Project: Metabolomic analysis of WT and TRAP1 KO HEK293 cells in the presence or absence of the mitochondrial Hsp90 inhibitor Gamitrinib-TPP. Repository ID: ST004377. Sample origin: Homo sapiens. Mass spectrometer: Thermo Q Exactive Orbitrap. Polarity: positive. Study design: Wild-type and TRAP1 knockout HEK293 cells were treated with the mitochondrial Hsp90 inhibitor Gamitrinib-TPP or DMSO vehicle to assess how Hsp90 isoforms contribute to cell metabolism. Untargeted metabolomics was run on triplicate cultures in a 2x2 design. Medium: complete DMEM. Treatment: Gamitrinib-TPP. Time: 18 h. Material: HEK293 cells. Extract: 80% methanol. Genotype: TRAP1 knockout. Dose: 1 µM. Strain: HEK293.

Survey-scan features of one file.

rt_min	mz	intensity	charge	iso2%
13.32	186.016	3.4e5	1	-
13.53	584.089	5.0e5	1	5
13.53	405.009	2.8e5	1	-
13.57	278.063	2.4e5	1	-
13.59	508.003	1.1e7	1	3
13.59	83.060	1.3e6	-	-
13.59	529.987	1.1e6	1	-
13.59	570.999	9.0e5	1	18
13.59	181.028	6.9e5	1	-
13.59	525.030	6.9e5	1	4
13.59	222.055	5.0e5	1	-
13.64	136.062	1.1e6	1	-
13.64	81.045	5.7e5	-	-
13.64	247.094	5.6e5	1	-
13.72	422.036	3.5e5	1	-
13.74	277.103	4.2e5	1	-
13.94	176.038	3.6e5	1	5
14.00	274.014	8.1e5	1	5
14.00	203.150	6.1e5	1	-
14.09	613.159	2.7e6	1	10
14.09	635.141	4.1e5	1	10
14.38	305.098	1.8e6	1	2
14.38	327.080	1.6e6	1	2
14.38	148.060	6.0e5	1	-
14.38	343.054	2.4e5	1	6
14.48	83.060	8.7e5	-	-
14.53	263.087	8.0e5	1	2
14.57	189.160	3.2e5	1	-
14.64	249.072	3.7e5	1	-
14.66	142.939	2.9e5	-	-
14.68	183.965	2.5e5	-	-
14.81	502.002	2.0e6	1	3
14.83	484.976	9.1e5	1	4
14.88	506.958	5.6e5	1	3
15.08	483.992	1.1e6	1	3
15.12	425.140	2.5e5	1	-
15.23	116.071	3.0e5	1	-
15.25	123.055	3.3e5	-	-
15.25	236.998	2.4e5	1	-
15.27	133.097	1.1e6	-	-
15.43	105.042	3.7e5	1	-
15.62	142.948	6.3e5	-	-
15.82	523.998	7.9e5	1	3
16.15	250.038	2.4e5	1	5
16.46	147.113	1.2e7	1	1
16.46	130.086	3.3e6	1	-
16.48	169.095	4.0e5	-	-
16.48	191.077	3.7e5	1	-
16.52	124.087	4.4e5	-	-
16.94	83.060	7.6e5	-	-
16.94	130.098	2.9e5	-	-
16.98	175.119	2.7e7	1	-
16.98	123.055	4.0e5	1	-
16.98	176.116	4.0e5	1	-
16.98	197.101	3.7e5	1	-
17.44	322.077	2.0e6	1	2
17.44	344.059	1.6e6	1	2
17.46	102.128	2.8e5	1	-
17.46	366.041	2.4e5	1	-
18.80	186.034	2.3e5	-	-
20.26	124.087	1.5e6	1	-
20.29	102.055	6.7e5	-	-
20.29	114.073	3.3e5	1	-
20.29	84.081	3.1e5	-	-
20.61	85.076	3.5e5	1	-
20.63	98.071	7.8e5	1	-
21.02	388.342	6.9e5	-	-
21.08	98.071	1.4e7	-	-
21.08	101.096	2.5e6	1	-
21.08	124.082	1.1e6	-	-
21.08	112.112	5.6e5	-	-
21.08	391.284	2.9e5	1	-
21.08	176.118	2.7e5	-	-
21.08	220.181	2.6e5	-	-
21.08	83.086	2.3e5	-	-
21.08	178.134	2.3e5	-	-
21.10	114.073	5.9e6	1	9
21.10	100.063	4.6e6	-	-
21.10	84.081	4.4e6	1	-
21.10	371.315	2.0e6	1	-
21.10	85.040	1.9e6	1	-
21.10	223.064	1.6e6	-	-
21.10	129.127	1.4e6	1	-
21.10	297.082	1.3e6	-	-
21.10	136.087	1.0e6	1	16
21.10	126.066	1.0e6	-	-
21.10	71.086	9.1e5	1	-
21.10	122.071	7.2e5	1	19
21.10	202.109	6.2e5	1	-
21.10	125.071	6.0e5	-	-
21.10	94.053	6.0e5	-	-
21.10	144.077	4.4e5	-	-
21.10	75.055	4.1e5	-	-
21.10	171.124	4.1e5	-	-
21.10	73.047	4.1e5	-	-
21.10	112.063	3.5e5	-	-
21.10	190.109	3.3e5	-	-
21.10	131.081	2.9e5	-	-
21.10	76.039	2.7e5	-	-
21.10	148.087	2.3e5	-	-
21.12	85.076	9.5e6	-	-
21.12	126.102	6.8e6	1	-
21.12	87.092	4.8e6	1	-
21.12	153.113	2.8e6	-	-
21.12	151.098	2.2e6	-	-
21.12	137.082	2.1e6	1	6
21.12	149.082	2.1e6	-	-
21.12	82.053	1.9e6	1	-
21.12	128.082	1.3e6	1	21
21.12	161.082	1.2e6	1	-
21.12	87.080	1.1e6	1	-
21.12	138.103	1.0e6	1	6
21.12	167.129	1.0e6	1	-
21.12	97.076	9.6e5	-	-
21.12	142.098	9.2e5	1	-
21.12	84.056	9.1e5	-	-
21.12	155.129	9.0e5	-	-
21.12	167.093	8.9e5	-	-
21.12	90.073	7.5e5	-	-
21.12	72.068	6.4e5	-	-
21.12	140.118	6.3e5	-	-
21.12	127.087	6.2e5	-	-
21.12	113.107	6.0e5	-	-
21.12	144.113	5.8e5	-	-
21.12	194.129	5.5e5	-	-
21.12	150.103	5.4e5	-	-
21.12	152.118	5.0e5	-	-
21.12	115.112	4.4e5	-	-
21.12	164.118	3.8e5	-	-
21.12	137.095	3.5e5	-	-
21.12	129.102	3.2e5	-	-
21.12	177.113	2.7e5	-	-
21.12	115.073	2.6e5	-	-
21.12	152.106	2.4e5	-	-
21.12	116.107	2.4e5	-	-
21.14	124.087	1.8e8	1	-
21.14	98.071	1.4e7	-	-
21.14	123.079	1.2e7	1	17
21.14	83.060	3.0e6	1	3
21.14	101.071	2.6e6	1	6
21.14	140.082	2.5e6	1	-
21.14	179.093	2.5e6	1	-
21.14	81.045	2.5e6	-	-
21.14	99.055	2.0e6	-	-
21.14	111.092	1.8e6	1	16
21.14	163.098	1.7e6	1	-
21.14	103.087	1.7e6	1	-
21.14	178.109	1.6e6	-	-
21.14	158.154	1.6e6	1	-
21.14	135.079	1.4e6	1	-
21.14	102.055	1.3e6	1	-
21.14	110.071	1.0e6	1	15
21.14	87.055	9.5e5	-	-
21.14	89.071	9.1e5	-	-
21.14	139.098	8.3e5	-	-
21.14	166.109	7.9e5	-	-
21.14	176.106	7.9e5	1	-
21.14	139.074	7.0e5	-	-
21.14	97.064	6.5e5	-	-
21.14	153.077	6.0e5	-	-
21.14	169.108	5.9e5	-	-
21.14	114.066	5.7e5	-	-
21.14	127.112	5.4e5	-	-
21.14	102.091	5.3e5	-	-
21.14	154.097	5.1e5	-	-
21.14	100.039	5.1e5	-	-
21.14	115.087	4.8e5	-	-
21.14	158.092	3.9e5	-	-
21.14	154.134	3.7e5	-	-
21.14	183.124	3.4e5	-	-
21.14	129.091	3.3e5	-	-
21.14	115.050	3.3e5	-	-
21.14	109.076	3.3e5	-	-
21.14	179.129	3.2e5	-	-
21.14	143.107	3.1e5	-	-
21.14	165.077	3.0e5	-	-
21.14	107.060	2.5e5	-	-
21.14	96.056	2.5e5	-	-
21.14	141.077	2.4e5	-	-
21.16	128.118	8.2e6	-	-
21.16	130.097	3.5e6	1	-
21.16	114.091	2.9e6	-	-
21.16	113.071	1.5e6	-	-
21.16	165.114	1.2e6	-	-
21.16	74.096	9.2e5	-	-
21.16	155.093	7.8e5	-	-
21.16	145.097	7.7e5	1	-
21.16	138.066	7.3e5	-	-
21.16	156.077	7.1e5	-	-
21.16	169.145	7.1e5	-	-
21.16	119.082	7.0e5	-	-
21.16	117.066	6.6e5	-	-
21.16	149.095	5.2e5	-	-
21.16	152.082	4.6e5	-	-
21.16	86.060	4.1e5	-	-
21.16	173.140	3.9e5	-	-
21.16	129.066	3.8e5	-	-
21.16	95.060	3.8e5	-	-
21.16	142.061	3.7e5	-	-
21.16	88.076	3.5e5	-	-
